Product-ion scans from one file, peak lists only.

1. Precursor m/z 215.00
50.000 (22), 51.000 (33), 52.000 (44), 59.000 (18), 63.000 (33), 65.000 (55), 77.000 (55), 78.000 (66), 89.000 (55), 90.000 (66), 91.000 (78), 93.000 (100), 105.000 (48), 106.000 (59), 121.000 (93), 122.000 (98), 149.000 (85), 165.000 (78)

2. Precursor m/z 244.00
48.000 (100), 66.000 (5), 69.000 (7), 70.000 (8), 71.000 (9), 78.000 (5), 79.000 (5), 83.000 (5), 88.000 (5), 89.000 (6), 90.000 (5), 91.000 (5), 92.000 (6), 93.000 (7), 103.000 (5), 104.000 (6), 105.000 (7), 107.000 (5), 109.000 (7), 119.000 (5), 120.000 (6), 121.000 (7), 123.000 (8), 128.000 (5), 133.000 (7), 134.000 (11), 135.000 (8), 138.000 (7), 141.000 (6), 145.000 (10), 151.000 (8), 163.000 (8), 165.000 (6), 178.000 (6), 179.000 (7), 194.000 (9)

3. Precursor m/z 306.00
43.000 (99), 55.000 (5), 56.000 (6), 57.000 (7), 67.000 (5), 68.000 (100), 69.000 (7), 71.000 (9), 73.000 (7), 74.000 (7), 81.000 (7), 82.000 (8), 83.000 (9), 85.000 (10), 87.000 (8), 97.000 (10), 98.000 (7), 101.000 (6), 102.000 (7), 109.000 (10), 111.000 (12), 115.000 (8), 121.000 (10), 129.000 (9), 137.000 (13), 143.000 (11), 157.000 (12), 158.000 (13), 171.000 (14), 185.000 (15), 199.000 (17), 213.000 (19), 214.000 (19), 225.000 (22), 227.000 (20), 256.000 (24)

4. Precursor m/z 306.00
43.000 (100), 71.000 (9), 83.000 (9), 85.000 (10), 87.000 (8), 95.000 (9), 96.000 (9), 97.000 (10), 99.000 (8), 107.000 (9), 109.000 (10), 111.000 (12), 112.000 (13), 116.000 (8), 117.000 (9), 121.000 (10), 123.000 (12), 125.000 (10), 129.000 (9), 135.000 (12), 137.000 (13), 139.000 (11), 143.000 (11), 144.000 (11), 149.000 (13), 157.000 (12), 171.000 (14), 177.000 (17), 185.000 (16), 195.000 (18), 199.000 (21), 200.000 (17), 213.000 (19), 214.000 (19), 227.000 (20), 256.000 (24)

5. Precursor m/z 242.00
52.000 (39), 57.000 (90), 64.000 (39), 65.000 (49), 76.000 (39), 77.000 (49), 78.000 (59), 79.000 (69), 83.000 (63), 89.000 (76), 90.000 (86), 91.000 (69), 93.000 (90), 102.000 (59), 103.000 (69), 105.000 (90), 106.000 (100), 107.000 (63), 115.000 (69), 117.000 (43), 118.000 (80), 119.000 (63), 121.000 (83), 131.000 (63), 132.000 (73), 133.000 (83), 134.000 (93), 135.000 (97), 146.000 (46), 149.000 (76), 159.000 (56), 160.000 (66), 161.000 (76), 162.000 (81), 177.000 (70), 192.000 (100)

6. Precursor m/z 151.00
41.000 (45), 42.000 (54), 43.000 (63), 53.000 (45), 55.000 (63), 57.000 (39), 59.000 (57), 69.000 (82), 70.000 (91), 71.000 (100), 73.000 (76), 74.000 (42), 75.000 (46), 87.000 (52), 99.000 (94), 101.000 (70)

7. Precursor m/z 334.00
43.000 (100), 55.000 (100), 57.000 (7), 59.000 (5), 67.000 (5), 69.000 (7), 71.000 (9), 72.000 (9), 73.000 (7), 74.000 (7), 82.000 (8), 83.000 (9), 91.000 (5), 96.000 (6), 97.000 (10), 101.000 (6), 115.000 (8), 121.000 (10), 123.000 (8), 129.000 (9), 130.000 (10), 135.000 (12), 136.000 (5), 139.000 (8), 143.000 (11), 144.000 (9), 147.000 (12), 153.000 (7), 163.000 (100), 185.000 (16), 199.000 (17), 203.000 (11), 211.000 (5), 241.000 (22), 256.000 (5), 284.000 (27)

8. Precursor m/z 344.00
83.000 (36), 94.000 (34), 95.000 (33), 96.000 (43), 97.000 (40), 107.000 (33), 108.000 (36), 109.000 (44), 110.000 (46), 111.000 (44), 120.000 (36), 121.000 (40), 122.000 (43), 123.000 (46), 124.000 (49), 125.000 (38), 129.000 (36), 133.000 (40), 135.000 (46), 136.000 (48), 137.000 (52), 138.000 (55), 145.000 (40), 149.000 (52), 150.000 (54), 151.000 (58), 152.000 (61), 163.000 (58), 164.000 (61), 173.000 (52), 177.000 (50), 178.000 (67), 220.000 (85), 262.000 (90), 263.000 (93), 294.000 (100)

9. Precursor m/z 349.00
43.000 (100), 57.000 (7), 70.000 (8), 71.000 (9), 82.000 (8), 83.000 (9), 85.000 (10), 95.000 (9), 97.000 (10), 98.000 (7), 107.000 (9), 109.000 (10), 111.000 (12), 115.000 (8), 121.000 (10), 129.000 (9), 130.000 (10), 135.000 (12), 137.000 (13), 139.000 (11), 143.000 (14), 144.000 (11), 157.000 (12), 158.000 (13), 171.000 (14), 199.000 (17), 213.000 (19), 227.000 (20), 241.000 (22), 255.000 (23), 256.000 (24), 267.000 (27), 269.000 (25), 270.000 (26), 298.000 (29), 299.000 (29)

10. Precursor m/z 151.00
41.000 (45), 42.000 (54), 43.000 (63), 45.000 (39), 53.000 (45), 55.000 (63), 57.000 (39), 59.000 (57), 69.000 (82), 70.000 (48), 71.000 (100), 73.000 (76), 74.000 (42), 75.000 (46), 87.000 (52), 88.000 (61), 99.000 (94), 101.000 (70)

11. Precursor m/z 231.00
52.000 (37), 57.000 (40), 64.000 (37), 65.000 (46), 66.000 (56), 74.000 (44), 76.000 (37), 77.000 (46), 78.000 (56), 79.000 (65), 81.000 (84), 89.000 (46), 90.000 (56), 91.000 (65), 92.000 (75), 93.000 (84), 94.000 (50), 105.000 (84), 106.000 (50), 107.000 (59), 109.000 (78), 117.000 (40), 119.000 (59), 120.000 (69), 121.000 (78), 122.000 (87), 133.000 (34), 135.000 (97), 137.000 (72), 148.000 (62), 149.000 (72), 152.000 (100), 165.000 (66), 166.000 (70), 180.000 (94), 181.000 (98)

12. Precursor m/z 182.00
41.000 (4), 42.000 (1), 43.000 (5), 44.000 (3), 45.000 (3), 50.000 (2), 55.000 (5), 57.000 (3), 59.000 (5), 68.000 (100), 69.000 (3), 72.000 (2), 74.000 (4), 75.000 (4), 78.000 (3), 87.000 (4), 100.000 (2), 101.000 (2), 102.000 (3), 104.000 (5), 132.000 (4)

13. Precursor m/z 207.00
41.000 (29), 42.000 (8), 43.000 (41), 45.000 (25), 51.000 (17), 52.000 (23), 53.000 (29), 55.000 (41), 56.000 (47), 57.000 (53), 58.000 (55), 59.000 (37), 67.000 (41), 69.000 (53), 71.000 (65), 73.000 (49), 74.000 (55), 75.000 (33), 79.000 (41), 83.000 (65), 84.000 (71), 87.000 (33), 97.000 (76), 98.000 (82), 99.000 (88), 101.000 (45), 107.000 (65), 115.000 (84), 116.000 (90), 117.000 (69), 118.000 (71), 125.000 (100), 126.000 (75), 141.000 (96), 142.000 (99), 157.000 (92)

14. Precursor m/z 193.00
41.000 (4), 42.000 (5), 43.000 (5), 44.000 (100), 45.000 (3), 51.000 (2), 55.000 (5), 57.000 (7), 58.000 (8), 59.000 (5), 65.000 (4), 71.000 (9), 74.000 (4), 83.000 (9), 84.000 (6), 86.000 (4), 87.000 (8), 88.000 (5), 91.000 (5), 99.000 (8), 101.000 (6), 102.000 (5), 115.000 (8), 129.000 (9), 141.000 (13), 142.000 (14), 143.000 (11)

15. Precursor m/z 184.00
41.000 (38), 43.000 (54), 45.000 (33), 53.000 (38), 55.000 (54), 56.000 (61), 57.000 (69), 59.000 (49), 61.000 (7), 67.000 (54), 68.000 (61), 69.000 (69), 70.000 (77), 73.000 (64), 74.000 (72), 75.000 (44), 83.000 (84), 84.000 (56), 85.000 (100), 87.000 (79), 88.000 (51), 95.000 (84), 101.000 (59), 102.000 (62), 103.000 (18), 113.000 (95), 114.000 (98), 115.000 (75), 134.000 (36)

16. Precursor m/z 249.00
43.000 (38), 55.000 (38), 56.000 (43), 57.000 (49), 68.000 (43), 69.000 (49), 73.000 (45), 81.000 (49), 83.000 (60), 84.000 (40), 87.000 (56), 88.000 (62), 89.000 (39), 95.000 (60), 96.000 (40), 97.000 (45), 98.000 (51), 101.000 (42), 102.000 (73), 109.000 (71), 110.000 (76), 111.000 (82), 112.000 (87), 113.000 (42), 126.000 (47), 128.000 (58), 135.000 (46), 137.000 (42), 138.000 (73), 139.000 (78), 143.000 (100), 144.000 (77), 158.000 (76), 166.000 (69), 171.000 (96), 199.000 (93)

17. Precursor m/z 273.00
59.000 (53), 69.000 (76), 78.000 (50), 79.000 (59), 90.000 (50), 91.000 (59), 92.000 (67), 103.000 (59), 107.000 (53), 108.000 (62), 115.000 (59), 119.000 (53), 120.000 (62), 121.000 (70), 125.000 (65), 131.000 (53), 136.000 (56), 137.000 (65), 147.000 (71), 148.000 (56), 149.000 (65), 151.000 (82), 152.000 (90), 161.000 (65), 162.000 (73), 163.000 (82), 164.000 (90), 176.000 (51), 179.000 (76), 191.000 (76), 192.000 (80), 193.000 (54), 207.000 (71), 220.000 (79), 222.000 (96), 223.000 (100)

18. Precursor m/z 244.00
53.000 (4), 59.000 (5), 63.000 (100), 65.000 (4), 68.000 (6), 71.000 (9), 75.000 (100), 77.000 (4), 78.000 (5), 81.000 (7), 83.000 (5), 88.000 (5), 90.000 (5), 91.000 (5), 92.000 (6), 94.000 (4), 95.000 (9), 102.000 (5), 103.000 (5), 104.000 (6), 105.000 (7), 111.000 (4), 119.000 (5), 120.000 (6), 121.000 (10), 122.000 (7), 126.000 (7), 128.000 (5), 131.000 (5), 133.000 (10), 134.000 (9), 135.000 (8), 137.000 (6), 139.000 (8), 150.000 (7), 194.000 (9)

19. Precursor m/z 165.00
41.000 (4), 43.000 (2), 44.000 (100), 45.000 (3), 47.000 (100), 51.000 (2), 52.000 (3), 55.000 (5), 56.000 (3), 57.000 (3), 58.000 (4), 59.000 (1), 62.000 (4), 63.000 (100), 71.000 (5), 72.000 (6), 84.000 (2), 85.000 (3), 86.000 (4), 87.000 (4), 88.000 (5), 98.000 (4), 99.000 (4), 115.000 (4)

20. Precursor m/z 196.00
41.000 (46), 42.000 (41), 44.000 (59), 56.000 (59), 57.000 (69), 59.000 (15), 70.000 (78), 72.000 (97), 73.000 (78), 84.000 (53), 103.000 (47), 116.000 (100), 117.000 (88), 146.000 (54)

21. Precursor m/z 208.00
43.000 (45), 55.000 (45), 56.000 (52), 67.000 (45), 68.000 (52), 69.000 (58), 70.000 (65), 72.000 (48), 73.000 (54), 74.000 (61), 79.000 (45), 83.000 (71), 84.000 (48), 85.000 (54), 86.000 (61), 87.000 (67), 88.000 (43), 96.000 (48), 97.000 (54), 98.000 (61), 101.000 (50), 102.000 (56), 111.000 (67), 113.000 (50), 114.000 (56), 115.000 (93), 116.000 (66), 125.000 (80), 126.000 (56), 127.000 (63), 128.000 (100), 129.000 (76), 141.000 (46), 156.000 (65), 157.000 (72), 158.000 (75)

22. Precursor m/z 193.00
41.000 (67), 54.000 (59), 55.000 (72), 56.000 (86), 59.000 (63), 73.000 (90), 84.000 (99), 85.000 (82), 143.000 (100)

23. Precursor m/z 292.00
70.000 (35), 71.000 (38), 82.000 (35), 83.000 (38), 85.000 (45), 87.000 (36), 95.000 (38), 96.000 (42), 97.000 (45), 107.000 (38), 109.000 (45), 111.000 (52), 112.000 (39), 116.000 (37), 121.000 (45), 123.000 (52), 125.000 (59), 129.000 (41), 130.000 (44), 135.000 (52), 139.000 (50), 140.000 (53), 143.000 (48), 144.000 (51), 149.000 (59), 153.000 (57), 157.000 (55), 167.000 (64), 171.000 (62), 172.000 (65), 185.000 (69), 194.000 (58), 199.000 (76), 211.000 (92), 213.000 (83), 242.000 (100)

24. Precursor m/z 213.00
43.000 (100), 65.000 (4), 66.000 (5), 69.000 (7), 71.000 (5), 77.000 (4), 78.000 (5), 79.000 (5), 81.000 (7), 89.000 (4), 90.000 (5), 91.000 (5), 92.000 (6), 93.000 (7), 101.000 (4), 102.000 (5), 103.000 (5), 104.000 (6), 105.000 (7), 107.000 (5), 115.000 (5), 116.000 (6), 117.000 (7), 119.000 (5), 121.000 (7), 122.000 (7), 130.000 (4), 131.000 (5), 132.000 (5), 133.000 (7), 134.000 (7), 144.000 (6), 147.000 (4), 161.000 (6), 162.000 (7), 163.000 (7)

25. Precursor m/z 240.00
43.000 (100), 54.000 (3), 56.000 (6), 57.000 (7), 65.000 (4), 68.000 (5), 69.000 (3), 70.000 (7), 72.000 (8), 75.000 (4), 77.000 (4), 78.000 (3), 79.000 (4), 81.000 (7), 82.000 (8), 91.000 (5), 94.000 (8), 95.000 (9), 96.000 (8), 98.000 (6), 101.000 (4), 102.000 (5), 103.000 (5), 105.000 (7), 113.000 (4), 115.000 (8), 116.000 (7), 119.000 (9), 128.000 (5), 129.000 (8), 130.000 (8), 131.000 (7), 138.000 (6), 140.000 (7), 189.000 (8), 190.000 (8)

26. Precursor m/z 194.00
45.000 (3), 51.000 (2), 52.000 (3), 54.000 (1), 55.000 (5), 56.000 (6), 57.000 (3), 59.000 (5), 60.000 (2), 68.000 (100), 71.000 (1), 76.000 (2), 78.000 (3), 80.000 (100), 85.000 (3), 86.000 (4), 89.000 (2), 99.000 (4), 100.000 (5), 113.000 (2), 114.000 (3), 115.000 (4), 144.000 (4)

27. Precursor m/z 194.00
43.000 (99), 51.000 (2), 52.000 (3), 54.000 (1), 55.000 (2), 59.000 (1), 78.000 (5), 80.000 (100), 85.000 (3), 86.000 (3), 113.000 (2), 114.000 (3), 144.000 (4)

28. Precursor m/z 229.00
43.000 (100), 53.000 (4), 65.000 (4), 66.000 (4), 75.000 (4), 78.000 (5), 79.000 (5), 90.000 (5), 91.000 (5), 92.000 (6), 93.000 (7), 102.000 (5), 103.000 (8), 104.000 (6), 105.000 (7), 106.000 (8), 115.000 (5), 116.000 (6), 117.000 (7), 118.000 (8), 119.000 (9), 120.000 (6), 121.000 (7), 122.000 (7), 130.000 (4), 131.000 (9), 132.000 (8), 133.000 (7), 134.000 (7), 135.000 (8), 144.000 (6), 147.000 (4), 161.000 (6), 162.000 (7), 163.000 (8), 179.000 (7)

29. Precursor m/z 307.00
43.000 (99), 56.000 (6), 57.000 (7), 68.000 (100), 69.000 (7), 70.000 (8), 71.000 (9), 73.000 (7), 74.000 (7), 81.000 (7), 82.000 (8), 83.000 (9), 85.000 (10), 87.000 (8), 97.000 (10), 98.000 (7), 101.000 (6), 105.000 (7), 109.000 (10), 111.000 (12), 115.000 (8), 121.000 (10), 129.000 (9), 130.000 (10), 141.000 (7), 143.000 (11), 157.000 (12), 171.000 (14), 185.000 (15), 199.000 (17), 213.000 (19), 214.000 (19), 225.000 (22), 227.000 (20), 256.000 (24), 257.000 (24)

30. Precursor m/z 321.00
43.000 (100), 55.000 (5), 56.000 (6), 57.000 (7), 67.000 (5), 69.000 (7), 70.000 (8), 71.000 (9), 73.000 (7), 79.000 (5), 81.000 (7), 83.000 (9), 84.000 (6), 85.000 (10), 93.000 (7), 95.000 (9), 97.000 (10), 98.000 (7), 101.000 (6), 109.000 (10), 111.000 (12), 115.000 (8), 129.000 (9), 130.000 (10), 143.000 (11), 144.000 (11), 157.000 (12), 171.000 (14), 185.000 (16), 199.000 (17), 213.000 (19), 227.000 (20), 239.000 (24), 241.000 (22), 270.000 (26), 271.000 (26)

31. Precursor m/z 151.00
41.000 (30), 42.000 (36), 43.000 (42), 44.000 (45), 51.000 (18), 53.000 (30), 55.000 (42), 56.000 (48), 57.000 (55), 58.000 (57), 70.000 (61), 71.000 (67), 72.000 (69), 85.000 (79), 100.000 (97), 101.000 (100)

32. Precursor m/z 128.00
43.000 (36), 45.000 (68), 46.000 (75), 59.000 (100), 61.000 (58), 76.000 (32), 77.000 (47), 78.000 (55)

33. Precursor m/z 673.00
44.000 (7), 47.000 (98), 56.000 (6), 57.000 (6), 58.000 (7), 69.000 (6), 70.000 (7), 82.000 (7), 83.000 (6), 84.000 (8), 85.000 (8), 88.000 (9), 89.000 (7), 92.000 (100), 97.000 (8), 98.000 (7), 103.000 (7), 113.000 (7), 116.000 (7), 117.000 (8), 119.000 (9), 125.000 (9), 127.000 (6), 128.000 (10), 129.000 (10), 141.000 (7), 142.000 (7), 144.000 (9), 145.000 (10), 154.000 (9), 172.000 (12), 173.000 (12), 204.000 (11), 208.000 (10), 236.000 (13), 623.000 (19)

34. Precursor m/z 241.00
43.000 (5), 57.000 (7), 66.000 (5), 71.000 (9), 85.000 (10), 86.000 (11), 88.000 (8), 89.000 (5), 91.000 (5), 92.000 (100), 93.000 (7), 94.000 (7), 98.000 (6), 101.000 (5), 102.000 (6), 103.000 (5), 104.000 (6), 117.000 (7), 118.000 (7), 119.000 (9), 120.000 (10), 121.000 (9), 131.000 (7), 132.000 (5), 134.000 (7), 139.000 (5), 140.000 (7), 144.000 (10), 147.000 (7), 160.000 (5), 161.000 (10), 162.000 (10), 163.000 (10), 164.000 (7), 190.000 (6), 191.000 (7)

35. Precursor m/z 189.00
41.000 (4), 42.000 (5), 43.000 (99), 46.000 (97), 48.000 (97), 49.000 (99), 53.000 (4), 54.000 (5), 58.000 (4), 59.000 (5), 69.000 (3), 71.000 (5), 73.000 (5), 74.000 (4), 78.000 (4), 79.000 (5), 80.000 (100), 81.000 (94), 82.000 (98), 83.000 (95), 84.000 (95), 85.000 (7), 86.000 (95), 87.000 (4), 100.000 (5), 101.000 (6), 102.000 (7), 113.000 (5), 116.000 (91), 117.000 (92), 118.000 (90), 128.000 (5), 133.000 (86), 135.000 (87), 137.000 (86), 139.000 (86)

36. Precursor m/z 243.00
41.000 (4), 42.000 (5), 43.000 (5), 48.000 (99), 51.000 (99), 55.000 (94), 58.000 (4), 59.000 (5), 68.000 (100), 69.000 (94), 70.000 (8), 71.000 (5), 72.000 (5), 74.000 (5), 75.000 (4), 78.000 (4), 79.000 (5), 82.000 (8), 86.000 (4), 87.000 (8), 89.000 (4), 97.000 (95), 98.000 (5), 99.000 (4), 100.000 (5), 102.000 (7), 103.000 (7), 104.000 (5), 115.000 (4), 116.000 (91), 117.000 (92), 118.000 (90), 125.000 (5), 127.000 (88), 134.000 (88), 162.000 (84)

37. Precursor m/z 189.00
41.000 (4), 42.000 (5), 43.000 (5), 45.000 (3), 46.000 (97), 51.000 (99), 55.000 (5), 59.000 (7), 65.000 (4), 66.000 (3), 67.000 (5), 68.000 (100), 69.000 (3), 70.000 (8), 71.000 (9), 74.000 (4), 81.000 (94), 83.000 (94), 85.000 (3), 87.000 (5), 91.000 (6), 94.000 (3), 100.000 (5), 101.000 (8), 102.000 (6), 103.000 (4), 113.000 (3), 118.000 (91), 128.000 (5), 129.000 (5), 132.000 (8), 133.000 (5), 135.000 (86), 137.000 (87), 139.000 (86)

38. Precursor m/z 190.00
41.000 (4), 43.000 (2), 45.000 (3), 47.000 (99), 48.000 (98), 51.000 (100), 52.000 (3), 53.000 (4), 57.000 (7), 58.000 (4), 59.000 (5), 61.000 (3), 68.000 (3), 69.000 (95), 74.000 (4), 75.000 (4), 81.000 (3), 82.000 (4), 83.000 (94), 84.000 (6), 85.000 (7), 87.000 (5), 97.000 (3), 98.000 (91), 99.000 (5), 101.000 (6), 102.000 (7), 109.000 (3), 112.000 (5), 113.000 (6), 127.000 (4), 129.000 (6), 132.000 (89), 137.000 (88), 139.000 (86), 140.000 (5)

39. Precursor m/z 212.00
43.000 (100), 46.000 (97), 47.000 (98), 50.000 (99), 55.000 (6), 56.000 (5), 57.000 (7), 58.000 (8), 59.000 (7), 68.000 (100), 69.000 (94), 79.000 (5), 82.000 (97), 83.000 (5), 84.000 (95), 85.000 (6), 90.000 (91), 95.000 (5), 102.000 (90), 103.000 (6), 104.000 (6), 108.000 (6), 109.000 (6), 114.000 (6), 125.000 (88), 126.000 (5), 129.000 (9), 130.000 (5), 132.000 (89), 133.000 (86), 135.000 (6), 136.000 (87), 140.000 (7), 141.000 (8), 161.000 (9), 162.000 (85)

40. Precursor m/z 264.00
42.000 (5), 43.000 (100), 55.000 (5), 56.000 (6), 57.000 (7), 59.000 (5), 67.000 (5), 69.000 (7), 70.000 (8), 71.000 (9), 73.000 (7), 74.000 (7), 78.000 (5), 81.000 (7), 83.000 (9), 84.000 (6), 85.000 (10), 87.000 (8), 88.000 (5), 93.000 (7), 95.000 (9), 97.000 (10), 101.000 (6), 109.000 (10), 115.000 (8), 129.000 (9), 130.000 (10), 141.000 (7), 143.000 (11), 157.000 (12), 171.000 (14), 172.000 (15), 183.000 (18), 184.000 (18), 185.000 (16), 214.000 (19)
